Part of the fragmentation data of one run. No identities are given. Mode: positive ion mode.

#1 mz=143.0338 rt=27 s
peak|mass/charge|Abund
1|68.9979|1.000
2|70.0645|0.104
3|101.0232|0.057
4|113.0288|0.200
5|119.0332|0.044
6|126.0284|0.049

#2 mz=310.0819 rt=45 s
peak|mass/charge|Abund
1|129.0535|0.526
2|151.0377|0.447
3|167.0035|0.277
4|185.0162|0.250
5|185.0426|0.341
6|203.0224|0.686
7|219.0209|0.379
8|221.0339|1.000
9|237.0273|0.567
10|285.0959|0.306

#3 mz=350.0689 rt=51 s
peak|mass/charge|Abund
1|120.0073|0.234
2|129.0545|1.000
3|139.0042|0.188
4|143.0096|0.417
5|153.0135|0.342
6|157.0259|0.639
7|157.0482|0.197
8|166.0026|0.199
9|203.0207|0.534
10|240.0397|0.216

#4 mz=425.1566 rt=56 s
peak|mass/charge|Abund
1|129.0547|0.025
2|132.0804|0.023
3|144.0809|0.045
4|146.0601|0.213
5|147.0630|0.023
6|159.0921|0.045
7|188.0709|1.000
8|189.0746|0.125
9|205.0980|0.245
10|206.1003|0.029

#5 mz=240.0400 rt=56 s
peak|mass/charge|Abund
1|111.0064|0.494
2|115.0405|0.112
3|120.0082|0.114
4|129.0176|0.289
5|133.0501|0.083
6|139.0023|1.000
7|140.0062|0.089
8|157.0116|0.169
9|157.0500|0.190
10|185.0459|0.073

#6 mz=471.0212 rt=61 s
peak|mass/charge|Abund
1|203.0518|0.342
2|289.0693|0.451
3|345.1321|0.771
4|379.0082|0.243
5|391.0074|0.384
6|407.0063|1.000
7|453.0092|0.965
8|454.0137|0.305
9|469.1345|0.331
10|471.0208|0.285

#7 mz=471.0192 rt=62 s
peak|mass/charge|Abund
1|203.0524|0.304
2|289.0692|0.583
3|327.1224|0.309
4|345.1319|0.662
5|379.0099|0.224
6|391.0063|0.210
7|407.0038|1.000
8|408.0089|0.220
9|453.0115|0.771
10|471.0193|0.286

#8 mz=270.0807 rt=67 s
peak|mass/charge|Abund
1|103.0552|0.068
2|121.0299|0.251
3|122.0314|0.046
4|125.0044|0.046
5|131.0498|0.090
6|139.0210|0.125
7|149.0262|0.045
8|149.0597|1.000
9|150.0599|0.046
10|181.0327|0.754

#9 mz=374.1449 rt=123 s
peak|mass/charge|Abund
1|91.0529|0.054
2|119.0502|0.075
3|145.0289|0.287
4|147.0437|0.417
5|148.0438|0.054
6|149.0621|0.075
7|177.0537|1.000
8|178.0579|0.165
9|195.0659|0.178

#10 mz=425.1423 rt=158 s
peak|mass/charge|Abund
1|91.0545|0.061
2|97.0274|0.107
3|123.0432|0.111
4|139.0393|0.110
5|147.0446|0.058
6|191.0380|0.117
7|245.0451|0.071
8|287.0569|0.129
9|327.0744|0.064
10|425.1445|1.000

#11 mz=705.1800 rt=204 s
peak|mass/charge|Abund
1|139.0385|0.347
2|247.0604|0.268
3|259.0631|0.367
4|301.0686|0.250
5|355.0814|0.271
6|373.0933|1.000
7|374.0949|0.240
8|383.0770|0.451
9|399.0731|0.267
10|421.0943|0.297

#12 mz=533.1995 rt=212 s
peak|mass/charge|Abund
1|120.0803|0.039
2|136.0747|0.046
3|137.0618|0.040
4|148.0493|0.035
5|161.0596|0.032
6|237.1200|0.033
7|287.0565|0.106
8|334.1763|0.093
9|366.1270|0.053
10|533.2001|1.000

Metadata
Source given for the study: food metagenome
Acquired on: maXis
Preparation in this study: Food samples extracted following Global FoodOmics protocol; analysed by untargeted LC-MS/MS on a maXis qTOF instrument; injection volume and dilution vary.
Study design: A large collection of diverse food and beverage samples analysed by untargeted LC-MS/MS under the Global FoodOmics protocol. The data are used to build a food chemical inventory and molecular family trees (Qemistree). There is no experimental intervention.
Material: raspberry
Method: dilution 1x
Study: GFOP - subsets - Qemistree
